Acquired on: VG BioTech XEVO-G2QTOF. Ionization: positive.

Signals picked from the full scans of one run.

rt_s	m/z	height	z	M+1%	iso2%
259	651.233	9.3e2	-	-	-
259	636.232	4.3e2	-	-	-
259	245.090	7.3e2	-	-	-
259	655.167	5.6e2	-	-	-
259	841.358	4.2e2	1	39	-
259	637.159	7.0e2	1	36	-
259	501.244	5.4e2	-	-	-
259	537.208	4.4e2	-	-	-
260	581.209	6.6e2	-	-	-
260	620.240	4.4e2	-	-	-
260	652.235	7.2e2	-	-	-
260	402.162	5.8e2	-	-	-
260	775.278	4.2e2	-	-	-
260	841.338	4.1e2	-	-	-
260	251.130	4.7e2	1	27	-
260	265.107	1.0e3	-	-	-
260	637.169	4.2e2	-	-	-
260	580.195	4.3e2	-	-	-
260	163.038	6.4e2	-	-	-
260	416.265	5.9e2	-	-	-
261	205.086	8.7e2	-	-	-
261	775.286	5.7e2	-	-	-
261	579.377	4.5e2	-	-	-
261	637.156	4.2e2	-	-	-
261	620.220	4.1e2	-	-	-
261	485.209	6.5e2	-	-	-
261	351.144	4.3e2	-	-	-
261	649.210	5.9e2	-	-	-
261	609.152	4.2e2	-	-	-
261	620.255	4.6e2	-	-	-
261	405.126	7.6e2	-	-	-
261	149.132	4.9e2	-	-	-
261	595.188	4.9e2	-	-	-
262	303.053	5.3e2	-	-	-
262	409.160	9.4e2	1	23	-
262	609.167	5.1e2	-	-	-
262	775.283	5.0e2	-	-	-
262	342.133	7.2e2	-	-	-
262	163.041	5.6e2	-	-	-
262	582.211	6.9e2	-	-	-
262	372.210	5.0e2	-	-	-
262	667.218	5.5e2	-	-	-
262	651.226	6.9e2	-	-	-
263	288.059	1.1e3	-	-	-
263	303.049	6.4e2	-	-	-
263	652.243	6.5e2	-	-	-
263	564.194	4.4e2	-	-	-
263	535.212	6.5e2	-	-	-
263	173.152	4.2e2	-	-	-
263	563.193	1.0e3	1	34	26
263	405.130	9.5e2	-	-	-
263	207.140	4.3e2	-	-	-
263	450.112	1.2e3	-	-	-
263	405.126	6.6e2	-	-	-
263	705.244	5.9e2	-	-	-
263	609.161	4.8e2	-	-	-
264	666.212	7.3e2	-	-	-
264	775.278	7.2e2	-	-	-
264	563.197	1.0e3	-	-	-
264	371.203	9.9e2	-	-	-
264	705.234	6.9e2	-	-	-
264	652.230	6.1e2	-	-	-
264	636.252	5.6e2	-	-	-
264	582.204	5.8e2	-	-	-
264	251.129	5.3e2	-	-	-
264	835.255	4.9e2	-	-	-
264	706.235	4.8e2	-	-	-
264	563.210	4.2e2	-	-	-
265	158.961	9.2e2	-	-	-
265	233.117	4.6e2	-	-	-
265	375.238	6.9e2	-	-	-
265	163.038	6.5e2	-	-	-
265	834.273	1.0e3	-	-	-
265	606.273	6.4e2	-	-	-
265	469.143	9.1e2	1	29	-
265	852.271	5.2e2	-	-	-
265	469.151	7.5e2	-	-	-
265	251.124	4.4e2	-	-	-
265	662.230	4.9e2	-	-	-
265	1079.395	4.2e2	-	-	-
266	410.169	5.7e2	-	-	-
266	578.278	4.3e2	-	-	-
266	593.174	4.1e2	-	-	-
266	652.236	5.6e2	-	-	-
266	834.256	8.8e2	-	-	-
266	251.131	4.3e2	-	-	-
266	609.156	4.2e2	-	-	-
266	1355.447	6.1e2	1	37	18
267	151.110	6.9e2	-	-	-
267	1355.472	4.8e2	1	47	-
267	690.223	1.2e3	-	-	-
267	416.265	1.1e3	-	-	-
267	410.162	5.7e2	-	-	-
267	1021.427	4.7e2	-	-	-
267	163.147	7.1e2	-	-	-
267	583.236	4.4e2	-	-	-
267	609.165	5.3e2	-	-	-
267	450.109	4.8e2	-	-	-
267	852.274	4.4e2	-	-	-
267	1020.391	5.3e2	-	-	-
